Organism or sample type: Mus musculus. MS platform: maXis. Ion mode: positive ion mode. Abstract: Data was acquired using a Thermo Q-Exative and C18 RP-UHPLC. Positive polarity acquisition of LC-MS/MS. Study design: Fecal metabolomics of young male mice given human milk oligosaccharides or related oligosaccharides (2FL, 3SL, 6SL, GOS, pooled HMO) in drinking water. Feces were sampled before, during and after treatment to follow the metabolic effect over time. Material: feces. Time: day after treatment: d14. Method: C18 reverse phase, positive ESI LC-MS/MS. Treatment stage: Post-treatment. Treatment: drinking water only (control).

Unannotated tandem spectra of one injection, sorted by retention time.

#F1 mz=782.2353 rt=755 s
186.1272:466 244.1880:320 273.2199:291 314.9777:283 371.7514:294 379.2458:369 409.2708:608 438.2932:999 438.7872:362 447.3029:611 458.3243:432 467.3186:835 495.3337:429 496.3341:548 496.8297:425 525.3704:276 526.3903:280 554.3917:406 582.3903:310 641.4495:358 641.9572:395 651.9548:298 737.5364:459 747.2669:410 763.7984:306

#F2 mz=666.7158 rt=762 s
99.0860:73 158.9647:135 162.9976:73 187.1145:78 221.0082:86 244.1696:73 292.1390:76 313.2057:72 315.1909:87 323.1058:77 380.2515:87 395.7657:78 422.2821:72 431.2803:75 439.2935:84 452.8001:68 467.3231:78 468.3249:77 468.7983:78 469.4011:75 482.3285:70 496.8573:69 519.3197:76 525.3583:75 548.3696:73 548.8585:79 574.9067:73 636.1490:79 641.4349:78 648.4626:78 664.4457:75 666.7103:999

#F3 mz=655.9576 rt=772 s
87.0503:246 89.0613:173 115.0776:186 184.9942:154 198.9992:157 213.0186:165 252.1649:194 288.1570:157 317.0280:167 318.1971:178 337.2067:176 398.4918:184 410.2768:194 446.3135:170 466.3138:154 475.3252:192 495.3346:221 502.9963:192 504.8572:154 504.8930:165 520.0998:165 525.8827:167 527.3608:235 534.3689:170 562.3858:173 584.4080:184 591.3683:178 591.4044:181 592.3937:203 598.8951:151 612.9394:173 636.9673:181 653.3961:157 653.5966:184 655.9551:999

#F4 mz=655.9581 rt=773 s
117.0888:117 148.9829:173 172.1179:185 175.0356:167 252.0955:123 255.0714:117 340.9708:131 342.2201:131 344.2642:145 351.2300:207 381.2605:119 409.2773:121 415.2730:131 416.2378:153 417.8658:119 419.2609:119 454.6681:149 455.1793:131 467.8222:181 488.3290:123 489.3180:211 496.8711:129 517.6183:115 535.3804:125 556.3738:133 562.3744:145 569.3865:125 589.1010:125 620.9247:129 627.4352:167 634.9370:143 643.4662:115 648.1343:145 653.2104:133 655.9586:999

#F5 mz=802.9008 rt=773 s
157.1260:89 175.1351:110 226.9578:90 248.1622:104 322.2063:72 367.0105:70 389.2672:78 435.0418:86 438.2938:168 439.2965:98 467.3079:82 467.8265:72 468.8333:81 496.3476:220 496.4458:80 517.3876:76 525.3607:106 526.3616:71 545.3948:72 554.3920:99 556.4113:76 583.4051:130 612.9345:84 640.4189:87 642.4681:75 688.4887:71 691.9515:75 707.4753:73 736.5164:87 762.0152:76 778.0295:72 778.7505:76 783.5734:72 783.8993:75 787.5629:78 802.9038:999

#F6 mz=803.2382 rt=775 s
157.1287:53 189.1490:64 206.1491:59 215.0050:56 215.1275:70 215.1654:69 279.0777:55 376.9602:53 380.2575:109 403.1446:54 409.2628:57 409.7715:98 437.2964:55 438.2914:59 467.3185:65 467.8271:52 468.8291:61 469.2769:54 496.3511:61 496.8535:74 554.3735:53 555.3803:56 579.8755:53 583.3754:60 583.4111:53 583.9086:88 612.4230:63 670.9552:53 707.0627:53 735.7723:64 736.2523:54 774.7671:76 777.6139:54 797.6571:64 797.8508:66 803.2374:999

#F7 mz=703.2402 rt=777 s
69.9252:162 90.9819:199 121.0692:179 158.9664:204 317.1902:190 328.2105:160 329.2198:172 338.7199:172 346.2101:183 373.2400:285 388.2515:165 395.2514:192 409.7779:172 427.2599:153 439.9434:195 463.3133:165 482.9962:181 483.6522:158 484.6667:169 495.8514:162 496.3407:167 496.8480:153 523.3491:155 525.3641:278 527.8530:176 533.3510:165 545.3751:195 561.0341:174 619.4472:192 620.4372:162 627.0107:155 666.7130:165 669.4509:190 671.4739:236 701.0792:179 703.2333:999

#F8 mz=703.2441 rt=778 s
89.0650:180 158.9695:242 269.0532:168 300.2029:145 329.2476:152 359.2180:159 363.2192:142 381.7457:159 438.2985:287 467.3190:140 467.9811:187 482.3287:273 489.0978:152 503.3350:192 524.4565:183 543.0247:147 543.3721:180 546.8858:285 570.3734:142 576.4333:145 591.4116:242 610.4365:197 634.9466:147 651.4481:159 663.4780:157 694.9980:164 699.4967:187 701.4941:263 703.2376:999

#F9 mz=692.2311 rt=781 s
117.0953:107 130.1042:120 177.1090:114 237.1631:161 373.2294:124 373.7480:119 380.2554:124 381.2472:135 389.2951:112 431.2768:142 432.7841:125 453.8123:110 484.0374:110 490.3461:109 496.3572:107 497.3322:117 512.3491:127 519.3295:107 557.3873:129 560.4046:122 583.4139:107 611.4197:171 626.4398:109 655.9751:141 656.1914:127 677.4696:110 684.1402:109 687.4930:142 688.4733:149 689.5013:119 692.2328:999

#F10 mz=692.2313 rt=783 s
221.0075:102 244.1730:90 329.2025:85 345.2166:75 381.7849:79 382.9122:84 395.2651:80 438.3062:183 446.2885:82 467.3280:91 489.5776:73 493.3326:85 512.3581:78 518.8569:83 520.3403:76 522.0059:83 526.0425:74 531.6520:83 549.8610:83 570.0605:76 576.8873:75 577.3936:88 598.4430:82 606.4062:118 609.1017:73 612.9347:105 620.4395:83 624.4114:79 656.4562:100 663.8217:83 665.4543:73 692.2365:999

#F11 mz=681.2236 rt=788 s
180.0789:122 199.9844:120 217.0880:111 233.0718:107 345.2381:109 352.2211:107 353.2554:152 359.7377:115 366.2430:128 407.2697:141 419.2154:111 426.2662:150 437.3035:111 438.2811:109 443.1601:130 447.2919:128 460.8304:122 465.9786:113 518.3413:113 526.8397:117 539.8646:113 540.8489:113 576.3897:163 589.3966:155 591.3915:111 598.3959:107 605.4507:128 645.2057:117 663.5643:113 670.9848:117 672.9482:122 677.9495:157 678.2239:109 678.8109:115 679.0732:122 681.2171:999

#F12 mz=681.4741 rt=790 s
106.0634:245 175.1457:164 186.1232:184 197.0880:170 289.0988:173 315.1895:161 344.2304:161 353.2142:178 359.2165:196 389.2629:178 397.2618:204 415.9410:236 438.8017:213 439.3099:178 453.3062:170 455.3076:202 459.9729:187 468.3117:184 468.8496:207 473.8433:167 526.3558:190 547.3708:167 575.0826:196 583.4006:219 620.4175:161 649.6220:173 676.8474:213 677.9029:164 677.9495:213 681.4771:999

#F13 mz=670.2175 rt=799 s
158.9732:278 194.1243:205 235.0306:208 241.0545:202 259.1032:185 266.9961:192 287.0341:185 331.2105:192 343.2207:188 351.0284:222 359.2366:175 366.1384:192 373.2403:182 380.2437:228 380.2709:218 381.1320:199 390.2600:199 421.9553:222 438.2940:215 446.2858:222 504.3494:248 555.8902:182 562.8771:192 569.8983:195 576.8817:222 585.9030:235 593.8745:199 606.9243:175 612.4368:188 641.4424:218 652.1837:291 660.0664:185 667.4208:731 668.4185:566 670.2234:999

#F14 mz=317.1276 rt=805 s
117.9833:98 130.9650:74 133.9335:230 135.9282:70 151.9465:168 153.9380:82 157.9572:100 161.1033:84 161.9321:114 177.0164:93 178.1344:74 183.1252:68 183.8523:96 186.1019:74 190.1592:75 201.1279:79 205.0488:109 208.9587:84 212.8475:63 213.1203:61 214.0180:95 232.1108:60 233.8560:70 235.8637:91 246.7707:82 251.1842:60 269.1900:60 271.1313:89 278.1652:53 279.1375:100 303.1589:81 315.1811:268 315.2672:117 317.1248:999

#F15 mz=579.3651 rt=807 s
148.9815:97 161.0203:104 176.0578:82 205.0491:79 207.0294:90 217.0829:95 226.9582:93 235.0282:143 247.0334:93 275.0378:88 289.6951:90 299.2193:93 310.1462:118 313.1820:118 327.2258:152 328.2421:115 344.0251:86 373.2390:93 374.2522:86 375.2412:136 399.1604:104 411.1841:131 413.2937:97 441.3180:98 443.2077:106 444.0032:81 446.1212:77 448.3242:86 457.1436:84 493.2548:98 494.2432:82 523.1700:81 564.3325:90 577.3344:77 577.4231:79 579.3662:999

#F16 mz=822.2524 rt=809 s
90.9775:176 157.1389:133 203.1036:159 267.0389:150 277.0690:142 279.0182:127 299.1091:153 346.2150:144 351.2339:156 380.7565:159 381.1407:124 389.2091:162 400.2722:127 409.2753:176 409.7902:199 438.3042:214 447.2890:199 477.2652:130 496.3410:179 496.8540:193 516.3623:159 517.8722:127 548.8831:130 554.9452:156 583.9283:127 613.4275:167 621.4944:130 640.4448:188 661.9694:133 690.4784:179 708.5495:142 737.5236:142 749.0493:133 787.5360:196 815.0588:139 822.2495:999

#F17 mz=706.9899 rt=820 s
247.0574:93 250.1795:101 281.1165:101 306.0692:90 309.1200:88 313.2105:97 317.2007:96 337.0060:118 372.1998:99 374.2353:96 380.2511:97 402.2420:94 410.2638:99 432.2919:97 438.2977:107 450.9697:115 469.2369:88 490.3239:93 508.6960:88 518.3410:102 525.3505:105 527.6976:96 533.3755:119 548.8485:113 567.3804:90 574.9250:112 576.3273:101 592.3972:99 627.4188:99 641.4551:93 706.9897:999

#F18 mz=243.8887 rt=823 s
100.1136:278 101.1184:81 114.9603:88 117.9616:64 118.9569:81 122.9490:70 124.0892:86 128.1432:79 133.0663:89 142.1615:999 143.1645:113 143.1812:94 143.9697:81 144.8177:76 148.0896:57 151.1339:100 165.1172:111 175.0328:57 180.1858:86 184.2134:171 186.2303:294 192.8799:86 202.8625:69 204.1330:67 210.8739:64 210.8941:151 212.8792:48 216.9038:45 230.8890:82 242.2869:347

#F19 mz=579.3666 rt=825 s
163.0017:79 167.9989:110 178.9928:81 184.0684:71 225.9950:106 232.0177:73 237.1176:125 254.1076:76 259.0305:95 263.0164:100 273.1487:84 273.1877:88 274.9819:75 285.1117:79 311.1274:75 317.1526:100 322.0857:97 327.2325:200 331.1538:72 341.1368:87 355.1312:126 373.2417:126 374.2459:131 386.4455:85 419.1763:78 423.1705:72 427.1425:79 442.3252:72 490.1021:85 509.2319:100 544.6487:101 548.9954:78 576.3204:75 576.4206:75 577.3682:79 579.3648:999

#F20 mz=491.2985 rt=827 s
111.0852:215 133.1083:130 140.0427:137 148.9782:116 158.9633:116 162.9970:128 167.0213:133 172.8651:142 178.9051:116 184.8920:147 184.9785:116 186.0155:125 186.9847:208 190.0527:135 192.9772:135 193.0158:133 194.0142:159 216.9774:133 219.0645:121 221.0042:168 255.0698:130 281.1105:161 292.7036:154 304.9474:130 309.1484:154 324.9632:187 359.1573:204 381.7996:118 405.1900:213 426.2084:149 427.1406:125 427.1817:118 431.2261:234 447.3799:123 489.3136:322 491.3037:999

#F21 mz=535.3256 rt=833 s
49.9807:85 90.9850:101 158.9562:125 162.9979:85 175.1500:95 175.9771:93 183.0592:80 194.9936:77 205.0355:80 219.9900:86 231.0319:91 233.0804:90 239.0534:91 247.0899:90 255.1767:90 294.0625:112 299.1123:86 301.2086:147 327.0847:78 347.0172:83 351.2295:93 352.1914:78 353.2613:96 381.8111:80 393.0370:86 397.1228:95 397.1703:88 423.2622:85 427.0991:83 489.2981:81 489.5224:90 491.2173:91 491.3582:91 493.2814:78 533.3525:80 535.3266:999

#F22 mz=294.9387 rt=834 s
46.0408:84 85.9170:88 91.0552:146 95.0592:111 96.9466:114 99.9684:128 115.9637:999 116.9723:123 117.9592:528 119.9549:176 133.9749:198 135.9755:102 137.9624:88 142.0742:75 148.9634:114 151.1405:65 154.8707:86 157.0779:72 158.9649:91 161.0114:116 172.0852:112 179.1055:88 185.9621:86 207.0674:81 211.9450:84 213.1126:100 213.9551:91 229.9619:109 231.9516:65 236.2616:130 238.1201:82 238.8573:70 247.9653:121 249.9639:93 252.1026:75 254.2853:65

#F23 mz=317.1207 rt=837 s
51.0615:87 93.0653:90 103.0526:85 107.0624:118 123.0806:155 133.9313:71 135.9264:96 137.9293:150 146.9560:106 148.9873:126 150.1031:118 151.9403:77 155.9409:100 161.0589:92 165.8011:71 171.1136:114 185.1168:81 188.0168:98 200.1616:128 207.1756:79 209.0742:104 217.0772:92 233.0786:94 234.2212:88 236.8603:73 241.0426:87 243.1181:116 248.0841:85 248.9961:79 269.1851:112 270.7090:165 271.1638:90 283.1739:120 294.1096:114 315.1817:134 317.1184:999

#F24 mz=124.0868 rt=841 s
70.0302:130 83.0596:207 105.0684:102 107.0580:125 108.0624:120 109.0774:91 121.9651:51 124.0882:999
